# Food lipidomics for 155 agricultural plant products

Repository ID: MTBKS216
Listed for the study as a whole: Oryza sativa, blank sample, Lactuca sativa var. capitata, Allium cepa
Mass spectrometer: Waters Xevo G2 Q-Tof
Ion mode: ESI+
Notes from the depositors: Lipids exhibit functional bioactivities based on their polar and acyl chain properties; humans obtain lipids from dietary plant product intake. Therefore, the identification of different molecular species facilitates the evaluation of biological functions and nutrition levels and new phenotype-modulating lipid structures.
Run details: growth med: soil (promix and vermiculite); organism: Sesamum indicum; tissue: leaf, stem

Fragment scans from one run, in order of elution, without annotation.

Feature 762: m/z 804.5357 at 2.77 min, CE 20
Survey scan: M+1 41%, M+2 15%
strong (>30%): 184.0727 804.5387
weak (<5%): 185.0794

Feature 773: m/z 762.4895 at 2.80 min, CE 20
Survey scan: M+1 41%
strong (>30%): 277.1776 589.4454 621.4676 762.4893
medium (5-30%): 137.0620 231.1735 249.1828 278.1841 590.4332 590.4557 591.4318 622.4745 623.4697 730.4682
weak (<5%): 137.0520 203.1728 250.1762 250.1884 282.2856 283.2769 320.2350 604.4005 622.3706 731.4730

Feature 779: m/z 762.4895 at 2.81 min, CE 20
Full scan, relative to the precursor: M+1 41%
strong (>30%): 277.1801 589.4350 589.4589 621.4725
medium (5-30%): 137.0615 231.1687 249.1799 278.1873 282.2852 320.2179 589.4035 590.4468 622.4772 623.4700 730.4736 762.4961
weak (<5%): 125.0601 138.0719 232.1739 731.4625

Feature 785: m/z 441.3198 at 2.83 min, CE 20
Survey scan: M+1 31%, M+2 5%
strong (>30%): 381.2937
medium (5-30%): 100.0465 121.1007 135.1181 265.2505 382.3033 383.3093
weak (<5%): 107.0854 109.0985 110.1021 111.1133 122.1015 139.1119 149.1341 184.0737 186.1159 247.2385 266.2622

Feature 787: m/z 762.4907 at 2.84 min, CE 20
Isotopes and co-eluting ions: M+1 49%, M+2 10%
strong (>30%): 277.1776 589.4398 621.4780
medium (5-30%): 137.0583 137.1356 149.1034 250.1846 271.9162 309.2260 313.2648 589.2130 589.4670 590.4478 590.4730 622.4481 622.4703 730.4693 731.4666
weak (<5%): 111.0443 151.1068 161.1304 203.1750 229.1111 231.1846 249.1796 278.1835 327.2818 590.4107 591.4583 625.3513

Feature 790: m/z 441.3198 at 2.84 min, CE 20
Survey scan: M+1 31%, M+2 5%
strong (>30%): 121.0985 381.3002
medium (5-30%): 109.0959 109.1071 111.1181 135.1181 135.1289 136.1213 184.0775 251.1723 265.2478 265.2665 376.9087 381.2735 382.2911 382.3043
weak (<5%): 107.0860 111.1126 122.0887 139.1158 171.0608 193.1930 266.2522 283.2753 362.1932

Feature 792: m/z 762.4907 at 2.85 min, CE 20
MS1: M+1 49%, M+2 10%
strong (>30%): 205.1876 277.1690 277.1849 589.4612 621.4781 622.4431 623.4825 731.4702
medium (5-30%): 137.1366 147.1177 169.1197 205.1568 213.1599 221.1819 242.1590 249.1636 249.1822 274.2159 279.1927 282.2733 320.2303 321.2227 363.9916 418.2685 436.2608 506.0754 570.2558 590.4294 590.4798 591.4247 621.4388 622.4786 624.4951 730.4738 760.5309 762.4965

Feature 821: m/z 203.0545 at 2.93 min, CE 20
strong (>30%): 106.0659 109.5077 109.8826 113.5367 113.6850

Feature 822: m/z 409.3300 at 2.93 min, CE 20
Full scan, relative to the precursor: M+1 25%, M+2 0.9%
strong (>30%): 109.0992 179.1664 293.2873 409.3304
medium (5-30%): 110.0998 111.0699 111.1208 122.0757 123.1149 135.0887 149.1283 180.1956 184.0838 191.1563 247.1663 275.2720 308.2123

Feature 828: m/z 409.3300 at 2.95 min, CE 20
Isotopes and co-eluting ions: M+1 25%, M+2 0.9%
strong (>30%): 107.0914 109.0973 121.1496 127.1189 184.0700 219.2144 331.2732 353.3007 409.3241
medium (5-30%): 111.1195 123.0855 157.0978 194.1285 311.3002

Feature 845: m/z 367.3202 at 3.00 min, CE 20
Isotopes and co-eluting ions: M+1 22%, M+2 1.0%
strong (>30%): 367.3225
medium (5-30%): 121.1058 122.1006 125.1348 192.0981 195.1823 249.9084 311.2930 312.2979

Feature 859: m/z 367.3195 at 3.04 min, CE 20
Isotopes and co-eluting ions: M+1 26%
strong (>30%): 123.1203 129.0590 135.1191 260.0305

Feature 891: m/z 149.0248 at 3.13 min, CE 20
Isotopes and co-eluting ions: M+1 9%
strong (>30%): 110.7886 143.7744

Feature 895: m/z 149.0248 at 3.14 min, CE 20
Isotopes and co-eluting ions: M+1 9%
strong (>30%): 108.0825 118.0624 125.5850

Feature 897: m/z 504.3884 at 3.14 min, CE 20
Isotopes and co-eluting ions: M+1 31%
strong (>30%): 117.0560 409.3314 410.3349
medium (5-30%): 109.1039 111.1136 121.1039 135.1119 135.1235 367.3201 411.3378
weak (<5%): 149.1357 193.1950 275.2778 293.2752

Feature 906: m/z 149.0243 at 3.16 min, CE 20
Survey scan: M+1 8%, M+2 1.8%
strong (>30%): 108.2024

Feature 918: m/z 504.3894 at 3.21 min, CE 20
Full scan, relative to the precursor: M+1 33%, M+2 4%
strong (>30%): 117.0562 409.3320
medium (5-30%): 109.1011 111.1181 121.1024 135.1191 141.1249 275.2657 293.2717 293.2886 367.3264 410.3365 411.3476
weak (<5%): 111.0737 118.0599 149.1324 163.1443 163.1513 367.3100 368.3303

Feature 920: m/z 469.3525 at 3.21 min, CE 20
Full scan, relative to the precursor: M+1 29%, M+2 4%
strong (>30%): 121.0990 409.3228 409.3429 410.3268 438.0370
medium (5-30%): 107.0888 109.1029 111.1191 111.1476 112.1265 135.1197 149.1373 151.1536 171.0659 179.1840 275.2864 276.2929 293.2848 294.2920 319.2350 408.3125 410.3544 411.1762 411.3426 438.0859
weak (<5%): 122.1055 142.1274 293.2046

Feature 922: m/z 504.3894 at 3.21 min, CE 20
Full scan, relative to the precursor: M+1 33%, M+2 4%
strong (>30%): 117.0555 293.2813 409.3300
medium (5-30%): 121.1006 294.2921 331.2723 367.3221 368.3246 369.2867 410.3296 411.3299 414.1939
weak (<5%): 109.1039 111.1180 149.1378 237.2132 367.2867 367.3463 410.2631 410.3494

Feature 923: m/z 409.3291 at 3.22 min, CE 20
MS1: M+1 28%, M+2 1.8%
strong (>30%): 111.0503 123.1129 135.1115 161.1363 181.9342 291.1842 409.3342
medium (5-30%): 107.0868 121.0959 123.1207 125.0080 135.0750 135.0822 145.9618 150.1358 163.1545 164.1406 171.0803 179.1484 181.1207 207.1488 229.0846 235.1287 241.1490 293.2607 331.2766 351.7972 367.2611 406.7786

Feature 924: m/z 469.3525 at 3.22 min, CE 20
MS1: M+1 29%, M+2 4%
strong (>30%): 293.2873 295.0094 409.3267 409.3501
medium (5-30%): 107.0919 109.1048 111.0908 111.1185 121.1000 123.1186 125.1315 126.1423 141.0726 149.1414 150.1406 177.1324 184.8841 207.2044 223.2018 263.1112 275.2771 311.2241 410.3150 410.3433 411.3509
weak (<5%): 111.1052 137.1292 141.0332 149.1234 312.2895 410.3032

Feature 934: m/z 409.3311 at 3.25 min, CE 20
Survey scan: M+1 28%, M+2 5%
strong (>30%): 109.1043 125.0032 131.0847 138.0623 155.1425 177.1269 179.1465 181.1091 184.0810 191.1769 195.1192 201.1593 237.0563 249.1800 276.2863 295.7227 303.2288 313.2823 314.3521 322.7649
medium (5-30%): 181.1160

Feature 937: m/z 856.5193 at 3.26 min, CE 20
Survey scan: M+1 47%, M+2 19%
strong (>30%): 335.2591
medium (5-30%): 123.1201 136.1289 147.1169 184.0777 228.7422 259.2059 261.2229 262.2328 333.2390 336.2653 337.2785 561.2798 562.2807 595.4882 613.4724 856.5167
weak (<5%): 119.0903 135.1162 163.1382 163.1514 173.1322 175.1465 210.0200 243.2224 259.1789 310.2942 335.2291 336.2522 473.3623 521.4315 561.2552 596.4867 840.5024

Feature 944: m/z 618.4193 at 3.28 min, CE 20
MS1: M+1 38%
strong (>30%): 203.0522 203.0616 437.3683 481.3592
medium (5-30%): 109.1044 121.1048 123.1186 135.1204 149.1352 155.1747 204.0537 204.0659 303.2947 303.3187 321.3211 438.3697 472.1342
weak (<5%): 107.0899 117.0534 124.1184 137.1404 207.2032 225.2313 304.3067 304.3222 321.2960 433.8719 439.3596 452.1670 481.3159 482.3424

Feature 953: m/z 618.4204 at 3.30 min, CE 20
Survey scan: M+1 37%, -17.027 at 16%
strong (>30%): 203.0569 437.3580 481.3456
medium (5-30%): 111.1193 121.1040 137.1349 191.1459 303.3054 304.3168 321.3196 324.1599 437.3207 437.3852 438.3677
weak (<5%): 135.1167 204.0494 207.2113 207.2214 209.1862 225.1819 322.3156 499.5430

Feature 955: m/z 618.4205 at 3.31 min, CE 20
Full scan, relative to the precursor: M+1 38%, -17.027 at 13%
strong (>30%): 111.1146 203.0500 203.0608 321.3170 322.3190 437.3622
medium (5-30%): 109.0919 117.0514 117.0593 125.1281 135.1107 138.9044 139.1167 159.0649 167.1094 171.0661 210.8679 212.7794 235.2451 303.2997 303.3147 305.3318 392.2647 438.3615 438.3799 463.3619 481.3445 482.3545
weak (<5%): 131.8539 134.0989 137.1404 187.8180 202.9844 282.0956 294.7849 437.3224

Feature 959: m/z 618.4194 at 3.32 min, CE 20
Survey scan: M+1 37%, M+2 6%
strong (>30%): 203.0551 321.3127 437.3549
medium (5-30%): 111.1180 117.0527 117.0608 303.2962 303.3175 438.3750 481.3494
weak (<5%): 109.0946 121.1058 123.1132 151.1566 322.3335 438.3460 439.3725 482.3462

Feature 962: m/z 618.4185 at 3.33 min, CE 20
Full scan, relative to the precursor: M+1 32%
strong (>30%): 203.0555 321.3087 437.3686
medium (5-30%): 117.0545 135.1181 149.1317 204.0247 204.0581 204.0671 205.1823 245.0636 303.3030 321.3245 409.3257 409.3476 438.3611 439.3639 481.3254 481.3569
weak (<5%): 129.1308 136.1237 152.1493 161.0453 231.0896 275.2841 322.3115 438.3748 482.3522 577.5645

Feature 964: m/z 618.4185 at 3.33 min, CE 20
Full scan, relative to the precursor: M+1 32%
strong (>30%): 203.0554 437.3600 438.3597 481.3525
medium (5-30%): 106.0257 111.1071 121.0956 135.1082 143.1451 149.1299 202.8562 303.3015 321.3157 322.3182 409.3326 437.3817 482.3722
weak (<5%): 111.1187 113.1304 121.1055 125.0004 125.1154 135.0539 165.1598 204.0477 209.1920 221.2265 225.2240 231.1003 304.3234 321.3471 366.1353 409.2373 439.3777 514.3040

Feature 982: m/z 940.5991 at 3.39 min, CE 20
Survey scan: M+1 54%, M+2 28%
strong (>30%): 335.2535 599.4634
medium (5-30%): 123.1220 159.1201 163.0675 218.9124 241.1855 245.1928 259.2151 263.2158 321.2448 323.2583 333.2448 336.2473 337.2703 557.1872 581.4643 600.4636 629.2070 630.2213
weak (<5%): 109.1007 133.1033 145.0528 145.1046 149.1357 261.2275 263.2314 322.2414 323.2789 338.2780 364.2636 507.4219 516.3665 582.4517 601.4778 661.2258

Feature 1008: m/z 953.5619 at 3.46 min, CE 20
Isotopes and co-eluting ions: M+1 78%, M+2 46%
strong (>30%): 556.1987 629.2215 630.2222 953.5580
medium (5-30%): 556.1721 557.0675 557.1667 557.1978 558.1868 558.2231 631.2222 631.2534 675.2707
weak (<5%): 569.2037 630.1559 631.1956 676.2539

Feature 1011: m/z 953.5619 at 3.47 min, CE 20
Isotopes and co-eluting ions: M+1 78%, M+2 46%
strong (>30%): 556.1695 629.2219 630.2267 953.5529
medium (5-30%): 556.2017 557.1872 557.2163 558.1934 630.2033 631.2135 631.2395 675.2700 676.2572
weak (<5%): 335.2533 569.1924 631.1934

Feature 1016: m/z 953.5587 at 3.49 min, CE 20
strong (>30%): 335.2575 613.4811 614.4865
medium (5-30%): 147.1166 163.0616 259.2057 261.2210 333.2294 336.2428 336.2592 337.2555 337.2741 556.1837 595.4674 596.4734 629.2224 630.2237
weak (<5%): 109.1021 135.1178 145.0515 149.1338 161.1307 163.1493 169.8973 263.2338 317.2475 333.2495 521.4246 557.2018 630.2451 631.2231 675.2554

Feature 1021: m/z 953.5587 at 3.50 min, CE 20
strong (>30%): 335.2565 613.4795 614.4829
medium (5-30%): 161.1337 163.0604 243.2106 259.2063 261.2209 333.2408 336.2593 337.2724 595.4692 596.4701
weak (<5%): 109.1021 121.1023 123.1157 133.1023 135.1171 145.0518 147.1174 149.1332 159.1171 173.1336 175.1483 241.1945 317.2454 338.2773

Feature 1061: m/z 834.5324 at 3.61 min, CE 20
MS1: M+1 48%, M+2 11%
strong (>30%): 184.0745 573.4832 778.5150 778.5530
medium (5-30%): 136.1090 138.0643 199.1495 261.2189 278.1933 313.2657 335.2458 335.2654 410.2047 574.4928 660.5098 779.5457 780.9324 781.5482
weak (<5%): 109.1053 113.0926 137.0602 184.1461 200.1422 240.2476 265.0392 299.2804 574.5133 575.5081 659.5413 693.5318 832.5469

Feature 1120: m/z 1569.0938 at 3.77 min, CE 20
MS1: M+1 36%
strong (>30%): 335.2577 613.4814 614.4841 792.5598 793.5641
medium (5-30%): 333.2411 336.2612 337.2710 595.4721 596.4755 615.4863 794.5695
weak (<5%): 259.2055 261.2216

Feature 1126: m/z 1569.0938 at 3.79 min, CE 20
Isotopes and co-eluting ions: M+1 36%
strong (>30%): 335.2579 613.4816 614.4833 792.5591 793.5625
medium (5-30%): 261.2232 333.2461 336.2634 337.2721 595.4685 596.4728 615.4875 794.5661
weak (<5%): 259.2060

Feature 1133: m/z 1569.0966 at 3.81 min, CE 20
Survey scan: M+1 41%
strong (>30%): 335.2574 613.4800 614.4865 792.5577 793.5645
medium (5-30%): 333.2410 336.2617 337.2690 595.4724 596.4743 615.4893 794.5645
weak (<5%): 259.2063 261.2216

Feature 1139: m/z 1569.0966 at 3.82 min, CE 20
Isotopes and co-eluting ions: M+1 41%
strong (>30%): 335.2571 613.4811 614.4844 792.5588 793.5637
medium (5-30%): 333.2459 336.2579 337.2732 595.4682 596.4725 615.4890 794.5659
weak (<5%): 259.2101 333.2262 338.2758 613.4108

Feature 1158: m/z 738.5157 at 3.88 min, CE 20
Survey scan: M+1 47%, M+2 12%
strong (>30%): 549.4863 550.4876 597.4878
medium (5-30%): 551.4922 598.4894
weak (<5%): 599.4868
